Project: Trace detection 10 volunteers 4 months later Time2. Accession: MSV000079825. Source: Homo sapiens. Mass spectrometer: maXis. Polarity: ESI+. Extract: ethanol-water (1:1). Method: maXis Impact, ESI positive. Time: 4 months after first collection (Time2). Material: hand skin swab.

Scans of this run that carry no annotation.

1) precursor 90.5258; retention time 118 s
large (25-100%): 79.019, 79.516, 88.028, 88.526, 90.522

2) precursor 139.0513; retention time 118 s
large (25-100%): 139.050 | small (0-25%): 83.016, 101.001, 116.972, 117.045, 121.047, 126.041, 126.968, 129.083

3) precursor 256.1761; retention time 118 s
large (25-100%): 133.085, 239.154 | small (0-25%): 89.063, 111.112, 155.154, 167.075, 177.113, 183.101, 196.108, 208.103, 233.074, 235.071, 237.221, 244.081

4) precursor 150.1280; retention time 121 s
large (25-100%): 150.128 | small (0-25%): 88.012, 93.074, 104.009, 104.861, 107.088, 113.963, 117.041, 122.019, 123.048, 123.078, 131.929, 132.004, 138.038

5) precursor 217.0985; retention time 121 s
large (25-100%): 144.081, 217.102 | small (0-25%): 99.044, 141.057, 143.118, 145.116, 150.018, 153.093, 161.057, 171.090, 183.107, 193.140, 199.026, 200.080

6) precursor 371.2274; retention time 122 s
large (25-100%): 89.060, 90.067, 131.071, 133.085, 177.109, 181.049, 200.021, 232.087, 272.095, 290.013, 324.071, 362.153, 369.143, 371.229

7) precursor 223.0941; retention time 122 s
large (25-100%): 207.077, 223.094 | small (0-25%): 141.955, 150.018, 151.078, 163.117, 164.043, 182.988, 192.035, 198.128, 200.029, 206.081, 212.058, 213.164

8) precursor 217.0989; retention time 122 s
large (25-100%): 144.081, 217.101 | small (0-25%): 110.066, 127.114, 129.108, 161.075, 163.038, 173.106, 181.063, 182.128, 188.071, 195.126, 197.127, 200.107

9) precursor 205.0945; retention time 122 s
large (25-100%): 146.060, 188.071, 205.091 | small (0-25%): 99.040, 118.065, 129.110, 132.044, 145.012, 146.955, 150.013, 159.091, 164.008, 183.079, 188.093

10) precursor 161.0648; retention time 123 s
large (25-100%): 139.053, 161.065 | small (0-25%): 107.022, 107.044, 117.040, 126.046, 134.038, 138.044, 139.031, 140.059, 144.079, 149.030, 150.057, 151.066

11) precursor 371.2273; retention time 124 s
large (25-100%): 86.094, 89.064, 133.085, 177.112, 221.136, 264.131, 283.794, 302.149, 318.059, 360.243, 369.110, 371.229 | small (0-25%): 134.097, 209.049

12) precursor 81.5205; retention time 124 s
large (25-100%): 79.018 | small (0-25%): 79.149, 79.628

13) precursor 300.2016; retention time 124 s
large (25-100%): 283.177, 300.203 | small (0-25%): 89.060, 104.078, 133.085, 141.099, 161.062, 177.105, 179.937, 186.100, 198.137, 207.057, 252.043, 268.072

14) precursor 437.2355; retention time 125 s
large (25-100%): 437.237 | small (0-25%): 139.038, 159.075, 199.062, 223.086, 225.113, 237.117, 243.000, 243.814, 246.059, 257.082, 274.124, 349.733, 367.109

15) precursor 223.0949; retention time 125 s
large (25-100%): 223.094 | small (0-25%): 116.056, 141.935, 151.115, 158.998, 161.024, 165.113, 171.032, 182.902, 195.866, 198.978, 200.052, 205.080, 206.124

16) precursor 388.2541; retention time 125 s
large (25-100%): 88.040, 110.106, 133.089, 144.082, 177.056, 177.117, 185.083, 189.041, 258.062, 302.083, 371.227, 372.234, 373.219, 388.252

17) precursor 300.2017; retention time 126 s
large (25-100%): 133.085, 283.175 | small (0-25%): 89.062, 95.056, 157.133, 165.067, 177.116, 194.054, 195.127, 221.146, 243.044, 271.176, 278.059, 284.177

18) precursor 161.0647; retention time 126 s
large (25-100%): 161.065 | small (0-25%): 100.991, 104.035, 106.878, 117.064, 126.045, 139.051, 141.956, 142.055, 145.017, 147.059, 154.021, 156.994, 159.068

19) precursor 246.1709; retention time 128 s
large (25-100%): 246.173 | small (0-25%): 77.049, 85.032, 86.095, 100.079, 132.101, 161.076, 187.096, 200.184, 201.038, 209.144, 225.091, 234.077, 241.022

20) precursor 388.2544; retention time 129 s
large (25-100%): 89.061, 133.084, 371.228, 388.254 | small (0-25%): 110.074, 134.090, 147.035, 151.100, 178.058, 208.075, 223.158, 272.134, 319.089, 372.236

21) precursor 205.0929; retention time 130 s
large (25-100%): 188.071, 205.091 | small (0-25%): 93.074, 112.088, 132.082, 144.079, 153.042, 169.088, 174.020, 180.787, 183.081, 187.094, 189.049, 194.082

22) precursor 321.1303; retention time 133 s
large (25-100%): 132.103, 161.061, 183.077, 261.134, 289.153, 319.140, 321.129 | small (0-25%): 159.010, 170.065, 187.111, 205.102, 265.018, 303.101, 319.199

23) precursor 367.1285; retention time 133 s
large (25-100%): 321.121 | small (0-25%): 120.079, 129.141, 157.093, 160.038, 167.070, 188.068, 189.045, 277.094, 321.176, 322.128, 347.170, 360.179, 365.158

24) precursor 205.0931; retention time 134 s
large (25-100%): 205.092 | small (0-25%): 132.078, 146.062, 147.057, 149.018, 152.021, 162.975, 177.980, 182.060, 183.077, 188.071, 189.042, 194.123, 199.065

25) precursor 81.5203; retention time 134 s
large (25-100%): 79.017

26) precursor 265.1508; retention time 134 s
large (25-100%): 177.058, 265.153 | small (0-25%): 91.053, 130.053, 145.032, 151.965, 161.067, 181.081, 186.132, 198.956, 229.107, 242.185, 248.102, 261.035

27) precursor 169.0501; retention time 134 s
large (25-100%): 123.036, 133.008, 139.052, 147.052, 169.051 | small (0-25%): 84.045, 124.989, 125.058, 127.076, 129.057, 152.016, 156.052, 157.103, 159.053

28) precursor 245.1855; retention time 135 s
large (25-100%): 86.096, 245.186 | small (0-25%): 85.037, 87.100, 97.067, 132.102, 150.026, 150.096, 163.076, 163.112, 189.049, 208.141, 217.037, 219.130

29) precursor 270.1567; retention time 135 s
large (25-100%): 197.101 | small (0-25%): 105.032, 159.088, 173.115, 176.068, 185.064, 198.105, 226.120, 236.061, 240.139, 253.083, 259.090, 260.066, 260.093

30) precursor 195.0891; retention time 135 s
large (25-100%): 195.089 | small (0-25%): 91.035, 117.034, 136.076, 138.066, 149.103, 154.970, 162.985, 165.999, 171.050, 177.056, 178.991, 187.084, 192.033

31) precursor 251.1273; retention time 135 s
large (25-100%): 251.126 | small (0-25%): 108.987, 133.105, 136.120, 139.043, 156.102, 180.028, 182.071, 187.035, 204.056, 209.858, 219.065, 229.082, 238.065

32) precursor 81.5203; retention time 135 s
large (25-100%): 78.882, 79.019 | small (0-25%): 79.090

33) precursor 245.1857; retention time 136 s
large (25-100%): 86.098, 221.162, 227.169, 245.186 | small (0-25%): 128.110, 130.071, 132.099, 161.014, 183.029, 197.135, 203.078, 207.149, 223.057, 225.113

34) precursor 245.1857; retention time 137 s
large (25-100%): 86.096, 210.150, 245.187 | small (0-25%): 85.028, 87.098, 132.098, 174.998, 198.137, 204.058, 205.080, 211.137, 223.054, 231.030, 241.074

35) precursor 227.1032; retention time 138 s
large (25-100%): 227.105 | small (0-25%): 141.987, 149.035, 161.969, 162.850, 163.045, 167.117, 185.083, 186.967, 195.056, 205.043, 205.088, 207.052, 218.126

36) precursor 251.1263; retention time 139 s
large (25-100%): 251.128 | small (0-25%): 100.982, 103.077, 127.051, 166.066, 175.035, 205.020, 208.925, 210.069, 211.106, 211.980, 217.938, 234.121, 238.999

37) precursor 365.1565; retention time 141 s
large (25-100%): 365.158 | small (0-25%): 129.117, 145.068, 167.069, 171.053, 204.977, 205.095, 208.054, 214.036, 253.121, 255.124, 268.072, 322.050, 363.165

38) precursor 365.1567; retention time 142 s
large (25-100%): 365.159 | small (0-25%): 157.132, 161.052, 166.035, 167.071, 169.085, 189.014, 245.146, 269.047, 321.094, 323.398, 345.121, 361.184, 363.159

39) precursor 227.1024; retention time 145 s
large (25-100%): 205.094, 227.106 | small (0-25%): 104.025, 142.961, 148.118, 153.088, 155.075, 183.075, 186.032, 189.044, 196.086, 198.100, 206.064, 209.092

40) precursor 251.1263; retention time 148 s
large (25-100%): 123.037, 133.090, 227.055, 229.988, 231.142, 251.124 | small (0-25%): 116.961, 190.052, 193.055, 198.042, 222.246, 230.066, 238.056, 243.025

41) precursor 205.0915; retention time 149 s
large (25-100%): 205.092 | small (0-25%): 95.085, 97.067, 113.980, 139.052, 160.056, 161.064, 162.068, 163.069, 174.074, 175.045, 181.018, 183.078, 189.050

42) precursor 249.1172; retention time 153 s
large (25-100%): 249.116 | small (0-25%): 91.052, 139.052, 144.024, 161.060, 170.998, 174.072, 175.035, 176.975, 183.077, 213.132, 231.018, 235.074, 237.148

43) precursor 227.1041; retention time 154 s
large (25-100%): 227.106 | small (0-25%): 89.040, 119.008, 120.085, 127.085, 161.066, 163.936, 183.078, 186.964, 189.045, 204.032, 205.090, 207.106, 211.091

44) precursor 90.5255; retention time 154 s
large (25-100%): 79.018, 88.004, 88.025

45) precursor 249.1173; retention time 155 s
large (25-100%): 249.118 | small (0-25%): 157.086, 163.040, 168.140, 183.088, 189.044, 193.060, 205.092, 206.027, 207.088, 208.098, 227.105, 233.079, 238.151

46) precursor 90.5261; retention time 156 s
large (25-100%): 79.015, 88.029, 90.528

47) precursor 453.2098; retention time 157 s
large (25-100%): 451.219, 453.211 | small (0-25%): 124.050, 210.120, 210.136, 255.041, 267.157, 327.139, 347.114, 371.116, 392.132, 409.176, 420.225, 451.142

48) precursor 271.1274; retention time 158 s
large (25-100%): 250.078, 271.131 | small (0-25%): 90.054, 115.089, 120.079, 144.077, 160.061, 197.093, 227.100, 229.101, 229.221, 249.115, 258.037, 259.082

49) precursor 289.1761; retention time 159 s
large (25-100%): 124.041, 137.096, 153.054, 154.123, 154.154, 163.046, 215.106, 221.070, 246.169, 247.170, 267.071, 271.166, 277.807, 289.173

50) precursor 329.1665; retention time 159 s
large (25-100%): 269.135, 270.138 | small (0-25%): 135.119, 167.065, 192.098, 195.137, 219.139, 227.108, 259.115, 277.068, 284.193, 288.098, 311.158, 320.091

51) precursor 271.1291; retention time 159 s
large (25-100%): 110.106, 128.022, 161.062, 171.048, 177.111, 186.065, 205.093, 229.221, 233.076, 249.114, 250.078, 250.144, 251.079, 253.181

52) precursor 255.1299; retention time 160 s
large (25-100%): 195.100, 255.133 | small (0-25%): 119.086, 151.034, 169.096, 183.066, 184.075, 202.064, 213.138, 234.090, 235.092, 239.159, 244.084, 247.116

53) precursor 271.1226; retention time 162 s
large (25-100%): 271.124 | small (0-25%): 123.008, 133.107, 157.089, 189.045, 196.086, 197.076, 208.069, 213.120, 227.105, 233.076, 247.222, 249.116, 251.080

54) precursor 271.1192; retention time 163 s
large (25-100%): 97.065, 156.981, 159.103, 161.066, 168.054, 189.045, 205.084, 227.110, 233.073, 249.115, 250.066, 253.067, 258.072, 262.058

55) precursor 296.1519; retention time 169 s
large (25-100%): 296.153 | small (0-25%): 89.062, 121.104, 133.086, 155.100, 199.120, 211.078, 225.098, 237.089, 251.099, 257.240, 277.122, 279.146, 293.078

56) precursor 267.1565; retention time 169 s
large (25-100%): 249.111, 267.159 | small (0-25%): 135.114, 139.109, 149.098, 151.127, 174.136, 200.083, 219.103, 231.133, 244.100, 246.153, 248.134, 250.113

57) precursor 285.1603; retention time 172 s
large (25-100%): 89.062, 99.052, 123.041, 133.088, 144.077, 155.071, 159.070, 166.091, 176.050, 185.059, 264.137, 267.169, 280.851, 285.164

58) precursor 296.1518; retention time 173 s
large (25-100%): 296.152 | small (0-25%): 89.061, 102.074, 110.104, 124.081, 133.047, 155.095, 175.101, 177.113, 209.115, 219.074, 257.247, 282.087, 286.169

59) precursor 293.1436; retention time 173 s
large (25-100%): 233.066, 293.145 | small (0-25%): 93.072, 123.048, 144.080, 188.101, 207.050, 219.101, 260.148, 271.029, 271.128, 275.094, 275.147, 291.136

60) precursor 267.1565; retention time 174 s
large (25-100%): 267.157 | small (0-25%): 101.013, 116.978, 203.074, 203.152, 204.078, 220.089, 230.124, 245.118, 245.919, 249.112, 250.116, 254.072, 265.138

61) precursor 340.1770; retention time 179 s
large (25-100%): 340.179 | small (0-25%): 89.058, 98.056, 102.070, 122.067, 133.089, 166.090, 179.135, 181.049, 199.065, 199.088, 218.097, 329.678, 338.171

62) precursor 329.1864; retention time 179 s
large (25-100%): 89.060, 133.087, 144.078, 166.089, 188.104, 210.117, 329.185 | small (0-25%): 178.121, 181.051, 185.083, 207.080, 232.125, 283.191, 311.092

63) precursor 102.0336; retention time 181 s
large (25-100%): 79.017, 88.023, 97.030 | small (0-25%): 82.022, 91.025, 94.998, 99.030, 100.037

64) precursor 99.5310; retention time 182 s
large (25-100%): 83.991, 90.507, 90.523, 99.528 | small (0-25%): 79.022

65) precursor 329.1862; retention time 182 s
large (25-100%): 89.060, 133.084, 133.087, 137.060, 138.067, 144.083, 145.065, 181.049, 188.107, 277.055, 277.123, 295.126, 311.217, 327.159

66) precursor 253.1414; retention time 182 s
large (25-100%): 253.141 | small (0-25%): 95.085, 95.099, 116.976, 152.068, 158.098, 170.112, 179.127, 189.080, 207.095, 211.992, 216.153, 222.059, 237.014

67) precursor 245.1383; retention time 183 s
large (25-100%): 245.139 | small (0-25%): 97.100, 125.096, 159.031, 171.043, 171.103, 173.039, 184.039, 189.114, 192.126, 198.055, 227.096, 227.127, 229.091

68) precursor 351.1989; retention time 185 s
large (25-100%): 166.091, 273.075, 310.088, 319.078, 328.083 | small (0-25%): 133.086, 177.013, 188.104, 201.007, 274.078, 320.075, 323.097, 329.085, 349.178

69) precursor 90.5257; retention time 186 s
large (25-100%): 79.017, 88.022, 88.523

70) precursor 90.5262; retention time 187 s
large (25-100%): 79.018, 81.521, 81.570, 85.865, 88.024, 88.527, 90.525 | small (0-25%): 86.227, 87.721

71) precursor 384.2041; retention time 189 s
large (25-100%): 89.059, 102.065, 117.093, 133.087, 155.098, 177.112, 199.122, 221.133, 243.149, 384.201 | small (0-25%): 215.098, 310.100, 310.209, 337.233

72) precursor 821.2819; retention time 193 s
large (25-100%): 633.177, 634.182 | small (0-25%): 129.058, 293.038, 331.097, 335.179, 343.099, 405.037, 517.264, 521.110, 630.162, 635.193, 813.788, 819.461

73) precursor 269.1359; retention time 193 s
large (25-100%): 227.060, 269.139 | small (0-25%): 128.990, 170.996, 183.029, 186.043, 189.131, 201.962, 211.093, 222.136, 231.097, 254.187, 263.087, 267.157

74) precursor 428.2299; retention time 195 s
large (25-100%): 89.060, 199.126, 428.228 | small (0-25%): 133.086, 151.115, 155.098, 177.112, 209.081, 210.118, 221.132, 265.164, 383.151, 395.228, 426.252

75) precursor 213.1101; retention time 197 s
large (25-100%): 125.986, 131.089, 139.055, 143.999, 161.065, 162.039, 165.055, 183.073, 192.047, 195.102, 200.052, 201.101, 211.083, 213.110

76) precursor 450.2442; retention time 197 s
large (25-100%): 450.243 | small (0-25%): 89.060, 102.066, 133.086, 155.098, 177.114, 221.140, 263.126, 265.171, 267.123, 305.161, 309.188, 435.231, 435.884

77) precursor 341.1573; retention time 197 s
large (25-100%): 145.089, 157.086, 162.078, 163.076, 169.101, 170.065, 181.048, 205.086, 219.127, 221.087, 228.018, 290.176, 323.262, 341.157

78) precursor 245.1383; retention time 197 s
large (25-100%): 121.101, 205.132, 245.138 | small (0-25%): 95.085, 121.067, 135.112, 163.111, 183.037, 193.052, 206.129, 215.036, 223.107, 227.130, 235.260

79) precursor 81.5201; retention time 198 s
large (25-100%): 78.889, 79.015

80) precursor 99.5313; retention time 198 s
large (25-100%): 87.999, 88.024, 89.005

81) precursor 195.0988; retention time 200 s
large (25-100%): 137.098, 147.165, 150.067, 153.034, 161.042, 163.051, 172.059, 173.071, 179.108, 181.047, 195.100 | small (0-25%): 105.036, 137.053, 184.142

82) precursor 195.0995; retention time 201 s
large (25-100%): 195.098 | small (0-25%): 95.050, 121.062, 136.078, 137.107, 143.073, 149.033, 153.000, 164.069, 164.133, 169.052, 172.030, 172.103, 179.068

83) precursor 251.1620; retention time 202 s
large (25-100%): 251.162 | small (0-25%): 129.006, 160.011, 171.900, 193.077, 195.037, 206.081, 212.102, 219.089, 225.077, 229.078, 239.030, 241.074, 249.028

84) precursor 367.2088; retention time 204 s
large (25-100%): 195.102, 251.126, 365.194, 367.211 | small (0-25%): 165.049, 167.070, 177.087, 183.074, 194.090, 224.173, 343.085, 347.194, 351.185, 365.135

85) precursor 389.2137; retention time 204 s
large (25-100%): 389.217 | small (0-25%): 149.024, 150.077, 156.080, 174.093, 177.023, 182.055, 193.090, 214.141, 266.088, 331.174, 367.234, 378.196, 387.197

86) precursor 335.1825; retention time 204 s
large (25-100%): 335.181 | small (0-25%): 93.041, 167.068, 185.078, 195.164, 205.122, 215.121, 221.082, 244.075, 262.087, 268.127, 299.123, 324.089, 326.110

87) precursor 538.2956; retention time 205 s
large (25-100%): 538.296 | small (0-25%): 89.057, 91.998, 133.083, 144.076, 166.083, 210.118, 393.205, 498.498, 507.498, 516.287, 535.789, 536.276, 536.769

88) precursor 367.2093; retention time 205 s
large (25-100%): 89.063, 365.134, 365.199, 367.210 | small (0-25%): 168.142, 169.091, 187.060, 191.036, 211.059, 251.123, 261.842, 267.128, 281.148, 349.188

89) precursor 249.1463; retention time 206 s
large (25-100%): 178.071, 249.147 | small (0-25%): 91.052, 117.992, 119.080, 135.117, 149.101, 182.082, 187.079, 199.046, 221.997, 233.143, 236.768, 237.037

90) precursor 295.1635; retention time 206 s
large (25-100%): 159.061, 167.150, 259.165, 277.157, 293.146, 295.166 | small (0-25%): 102.075, 123.120, 143.094, 153.091, 196.033, 257.066, 278.103, 293.211

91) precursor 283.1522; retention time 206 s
large (25-100%): 93.072, 137.144, 139.111, 139.151, 139.993, 163.112, 187.893, 219.180, 221.155, 238.747, 247.136, 256.074, 262.100, 283.148
